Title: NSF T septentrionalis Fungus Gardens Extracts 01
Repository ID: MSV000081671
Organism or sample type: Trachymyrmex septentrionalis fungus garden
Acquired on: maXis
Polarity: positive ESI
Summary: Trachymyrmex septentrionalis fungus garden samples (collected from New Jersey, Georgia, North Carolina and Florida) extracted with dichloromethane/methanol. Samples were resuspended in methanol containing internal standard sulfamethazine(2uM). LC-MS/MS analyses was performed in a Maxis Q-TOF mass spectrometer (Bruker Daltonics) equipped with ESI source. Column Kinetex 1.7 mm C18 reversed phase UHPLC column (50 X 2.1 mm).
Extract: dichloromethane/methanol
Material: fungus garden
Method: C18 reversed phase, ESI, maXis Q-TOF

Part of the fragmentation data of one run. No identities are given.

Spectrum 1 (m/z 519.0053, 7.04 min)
517.3696	100
517.3206	5
506.6812	6
481.2053	5
461.2547	4
395.4838	5
353.1656	4
322.2759	4
305.2089	4
214.1681	5

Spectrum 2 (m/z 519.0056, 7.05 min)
517.3709	100
501.2806	7
498.4854	8
480.4777	14
451.4874	12
433.4837	7
301.1312	7
282.0623	6
275.1812	9
182.0871	7

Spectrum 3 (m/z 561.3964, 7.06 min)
561.3986	100
545.3267	11
509.2900	8
393.1725	8
385.1178	8
270.8161	6
212.0032	7
204.1146	8
199.1129	7
186.9919	8

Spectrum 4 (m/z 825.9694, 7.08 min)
825.9648	100
771.4775	11
687.1142	13
546.1926	13
523.3576	10
421.2071	11
419.9792	10
247.9856	10
214.1180	13
184.0669	11

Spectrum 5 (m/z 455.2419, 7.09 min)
455.2391	100
425.3701	6
419.0483	11
414.2757	8
323.2162	8
293.0655	10
268.9470	8
237.1492	9
203.1749	7
202.1325	8

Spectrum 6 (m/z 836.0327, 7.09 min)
836.0278	100
807.9922	29
686.2004	18
674.3925	16
650.0898	17
576.5087	32
575.4990	44
496.4057	17
393.2276	16
290.2031	21

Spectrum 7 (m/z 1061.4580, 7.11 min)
1061.4573	100
1021.1367	19
1001.4343	13
875.5897	14
874.4056	15
826.8457	16
778.6805	19
713.0199	15
684.1600	14
302.1455	14

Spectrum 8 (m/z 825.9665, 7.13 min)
825.9713	100
822.0346	12
735.3056	15
565.5243	15
415.2169	13
411.2556	12
398.1063	14
324.1298	16
265.0820	15
184.0706	17

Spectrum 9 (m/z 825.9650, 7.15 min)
825.9705	100
822.0046	23
717.3678	14
608.2576	9
599.0037	8
581.9525	9
525.9797	10
391.0824	11
285.1302	8
184.0724	15

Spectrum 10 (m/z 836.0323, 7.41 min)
836.0287	80
808.0085	12
796.5624	15
685.4085	14
613.9587	12
605.5514	10
599.4918	11
577.5234	17
576.5056	22
575.5051	100

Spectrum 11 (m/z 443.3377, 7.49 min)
443.3344	100
423.3798	15
379.3323	12
370.1156	13
301.2578	12
268.8784	17
191.1017	15
187.1136	19
183.1294	12
182.1250	11

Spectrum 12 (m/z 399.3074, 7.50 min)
399.3081	100
397.2341	14
355.2028	15
346.2345	12
338.3403	10
337.2027	33
331.2346	11
317.0175	12
224.1024	12
223.9635	12

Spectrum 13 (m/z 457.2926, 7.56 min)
457.2871	100
318.0532	15
285.9271	15
269.2309	13
251.0795	13
227.1526	17
226.1740	14
208.1318	16
206.1225	14
179.1070	17

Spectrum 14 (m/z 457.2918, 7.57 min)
457.2883	100
427.3653	14
283.2607	14
251.1785	13
247.1664	18
231.1684	13
208.1334	20
205.0468	18
201.1611	42
191.1866	16

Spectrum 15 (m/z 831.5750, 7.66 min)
808.0048	8
763.7144	7
676.2651	7
575.5034	22
533.3481	7
502.3235	7
477.3275	28
378.2349	24
377.2306	100
184.0725	8

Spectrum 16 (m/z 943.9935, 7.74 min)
943.9807	100
825.3345	17
743.1573	16
682.6335	30
664.6007	39
661.4050	49
615.7145	17
526.7695	18
427.8962	21
320.9699	17

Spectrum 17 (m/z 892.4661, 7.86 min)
892.4684	100
890.0642	10
889.4866	10
832.4447	34
761.1264	11
712.3849	10
563.4947	13
507.4329	10
337.1570	9
203.1697	10

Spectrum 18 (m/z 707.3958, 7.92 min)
707.3967	100
705.4376	2
624.3224	2
575.3132	2
568.5598	2
313.2658	2
300.2371	2
291.1890	2
255.1096	2
210.1168	2

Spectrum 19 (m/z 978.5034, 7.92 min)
978.5008	100
923.4685	12
922.9533	9
919.4963	13
918.4779	13
853.9243	9
803.4495	9
638.8077	9
424.2372	9
396.2050	9

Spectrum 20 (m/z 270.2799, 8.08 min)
270.2766	100
254.2517	5
230.1442	16
212.1114	11
198.1064	12

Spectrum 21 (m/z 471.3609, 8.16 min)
469.3160	15
408.3243	9
369.3601	10
368.3588	18
331.1274	11
325.2297	29
182.1228	11
181.1191	100
175.0533	9
165.0872	9

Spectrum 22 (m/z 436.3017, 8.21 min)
436.3079	100
419.3328	8
342.0121	13
324.1791	19
272.9672	10
259.2422	25
217.2000	9
213.1217	8
179.9644	8
177.1685	10

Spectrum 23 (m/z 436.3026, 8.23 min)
436.2999	100
331.2620	15
324.1764	16
283.2429	13
275.2754	13
239.1790	12
232.0167	20
216.1419	14
189.1634	22
177.1648	31

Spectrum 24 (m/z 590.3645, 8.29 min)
590.3667	100
530.3491	72
493.3228	17
445.3365	21
335.1513	22
281.1541	32
262.1446	33
234.1476	24
208.1349	20
194.0797	20

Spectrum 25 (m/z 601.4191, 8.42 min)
599.4412	41
563.3796	59
543.3821	34
448.3066	41
407.2189	35
398.2308	33
389.2471	100
389.2050	46
331.2036	35
205.1081	37

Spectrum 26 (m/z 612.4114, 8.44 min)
612.4100	100
609.3564	11
609.2662	11
563.3699	9
505.3386	14
448.3005	10
389.2502	16
331.2042	8
321.0228	10
313.1957	8

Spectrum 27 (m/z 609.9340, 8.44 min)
608.4136	26
608.2578	32
607.3455	53
607.2496	100
503.3180	22
421.3365	21
390.1842	22
331.2185	34
297.1266	21
261.0594	20

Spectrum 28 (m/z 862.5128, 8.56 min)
806.5395	19
805.5465	33
804.5452	100
747.5074	18
746.4890	31
745.4688	61
622.4634	21
621.4859	53
600.5082	20
599.5118	19

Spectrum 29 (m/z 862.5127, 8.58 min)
806.5671	26
805.5534	100
804.5444	97
746.4734	35
745.4761	78
621.4856	64
599.4960	41
511.4798	19
262.0449	39
257.1850	20

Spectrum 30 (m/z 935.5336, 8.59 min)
935.5250	100
933.5438	8
805.5500	10
804.5454	15
760.4853	11
745.4725	21
621.4949	10
307.1935	8
235.2059	10
203.1449	9

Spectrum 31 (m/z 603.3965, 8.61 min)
603.3972	100
544.3864	24
543.3784	16
409.2680	25
361.2182	12
325.2081	39
302.2325	13
234.1019	14
208.0934	12
177.0581	12

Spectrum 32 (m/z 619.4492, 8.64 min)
617.4130	100
540.4180	15
502.4887	16
426.3380	15
369.1772	16
339.1873	14
301.2128	15
267.2884	15
239.0883	14
198.1948	12

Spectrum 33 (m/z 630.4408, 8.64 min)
628.4595	52
621.4144	79
613.6094	54
563.3604	50
561.3545	69
545.3856	65
505.3400	51
447.2998	51
389.2464	93
308.1472	100

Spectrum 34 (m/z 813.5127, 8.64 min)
813.5131	100
755.4638	6
576.5164	7
575.4990	6
535.2786	9
523.2272	6
519.2952	7
502.3322	16
407.1746	6
184.0766	29

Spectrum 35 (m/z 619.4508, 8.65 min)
617.5319	13
617.4077	100
569.3539	13
557.4031	16
505.2914	12
447.3514	12
438.2372	14
368.2122	13
310.3099	32
275.2708	14

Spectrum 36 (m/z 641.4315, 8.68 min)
641.4307	37
639.2833	100
621.2695	25
595.2972	10
580.2670	16
579.2630	16
561.2502	8
552.2734	30
551.2742	8
535.2672	16

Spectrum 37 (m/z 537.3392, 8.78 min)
537.3383	100
535.3335	29
478.3230	12
425.2144	36
423.1936	20
405.1804	12
327.1006	15
322.1972	12
293.1689	13
254.1370	41

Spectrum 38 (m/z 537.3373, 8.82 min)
537.3369	100
535.3318	14
502.3377	14
478.3159	26
477.3143	53
424.2066	16
423.1987	18
353.2481	16
249.1139	13
213.0742	48

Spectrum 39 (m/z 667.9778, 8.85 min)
666.4361	100
665.6257	39
665.4203	63
665.2953	35
521.8174	44
484.3540	35
478.3314	37
447.2894	74
389.2570	69
351.2991	33

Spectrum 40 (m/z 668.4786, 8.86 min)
666.4244	26
666.2972	100
665.2926	73
563.3716	15
543.9312	15
505.3329	17
447.2851	41
423.3591	19
389.2520	30
255.1525	14

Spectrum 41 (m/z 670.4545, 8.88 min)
670.4571	100
667.3054	9
650.5955	10
576.5078	10
575.5043	54
573.4927	10
563.3759	10
447.2931	12
389.2566	15
293.1355	9

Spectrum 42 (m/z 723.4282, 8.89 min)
723.4193	69
663.4145	36
600.5091	40
579.5354	49
578.5204	28
298.1357	25
297.1331	34
255.1240	32
238.1204	25
237.1100	100

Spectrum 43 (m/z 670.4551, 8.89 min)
670.4516	100
576.5020	27
575.5048	59
573.4932	12
563.3863	12
506.3351	19
389.2507	11
311.1436	13
293.1350	22
265.1433	21

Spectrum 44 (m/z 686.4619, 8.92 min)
683.5486	5
447.1908	9
446.1895	13
445.1816	64
427.1743	6
335.1871	14
280.1285	14
279.1219	100
219.1758	18
205.1278	6

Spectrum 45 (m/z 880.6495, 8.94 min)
503.3454	5
502.3169	3
470.3332	4
469.3361	6
453.3217	10
452.3226	33
451.3160	100
433.3057	6
379.3192	5
337.1754	5

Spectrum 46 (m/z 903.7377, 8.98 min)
901.5377	5
482.3693	9
481.3666	24
464.3586	22
463.3564	43
443.3753	7
442.3758	30
441.3727	100
427.3501	6
305.9775	18

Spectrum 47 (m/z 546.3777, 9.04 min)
546.3748	100
544.3622	16
490.3141	7
489.3127	14
437.2179	6
435.2479	8
434.2510	29
360.1859	5
241.1125	5
183.0631	10

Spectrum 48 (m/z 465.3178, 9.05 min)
465.3226	100
463.3026	95
405.2900	17
353.1911	55
351.1692	24
286.7981	16
276.2379	16
233.2244	15
185.0952	20
181.1006	19

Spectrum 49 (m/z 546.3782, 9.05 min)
546.3759	100
544.3585	13
489.3227	9
435.2532	5
434.2482	31
432.2366	5
314.2316	6
277.1451	7
191.0684	5
183.0647	10

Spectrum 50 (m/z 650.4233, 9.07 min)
650.4199	62
592.3924	31
591.3895	37
590.4056	100
569.4242	25
568.4136	49
531.3714	24
456.2960	37
225.1157	30
205.0892	21

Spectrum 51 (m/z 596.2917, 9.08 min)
596.2935	100
593.5855	12
593.3813	9
497.2854	23
465.2690	10
345.2866	10
341.2669	9
319.1490	11
299.0602	8
266.9957	9

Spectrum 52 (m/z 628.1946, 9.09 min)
359.0279	24
357.0680	24
356.0693	34
355.0692	100
299.0633	37
285.0096	34
267.0005	14
266.1396	19
225.0424	36
223.0614	37

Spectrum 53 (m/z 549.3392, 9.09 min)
549.3375	100
547.3814	86
546.3729	59
489.3170	32
437.2114	44
434.2399	18
377.1938	26
376.1825	51
317.1706	37
308.0837	18

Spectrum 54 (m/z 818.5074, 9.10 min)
818.5006	100
758.4789	10
757.5004	5
698.4681	5
401.2956	5
392.2153	6
332.1865	11
293.1743	6
246.1125	5
184.0729	26

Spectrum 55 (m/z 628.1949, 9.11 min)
463.3012	38
360.0326	27
359.0278	30
357.0631	32
356.0730	35
355.0675	100
303.0200	27
299.0645	57
285.0134	43
266.1366	49

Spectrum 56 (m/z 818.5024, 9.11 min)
818.4996	100
760.4766	6
759.4827	15
758.4963	12
647.3651	6
563.3706	5
393.2229	5
329.2456	7
275.1304	5
184.0733	27

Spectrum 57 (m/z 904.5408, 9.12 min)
904.5323	100
845.5196	9
844.5311	10
626.2661	8
625.2653	7
509.1403	7
325.2713	6
307.9883	7
306.9832	8
305.9772	44

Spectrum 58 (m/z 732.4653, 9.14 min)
732.4649	100
730.4514	8
673.4438	7
672.4359	14
620.3375	7
591.5297	26
552.4993	7
306.1695	9
288.1566	9
184.0715	15

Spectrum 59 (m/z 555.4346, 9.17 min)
553.3994	12
446.2552	15
441.2743	7
386.2305	9
254.1381	26
237.1323	8
236.1272	100
234.1126	19
208.1303	25
181.1246	24

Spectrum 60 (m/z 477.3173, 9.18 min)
401.3621	23
381.3116	24
365.1964	100
305.2547	17
299.0686	21
297.0908	16
253.0423	13
247.1791	20
197.1936	21
193.0464	19
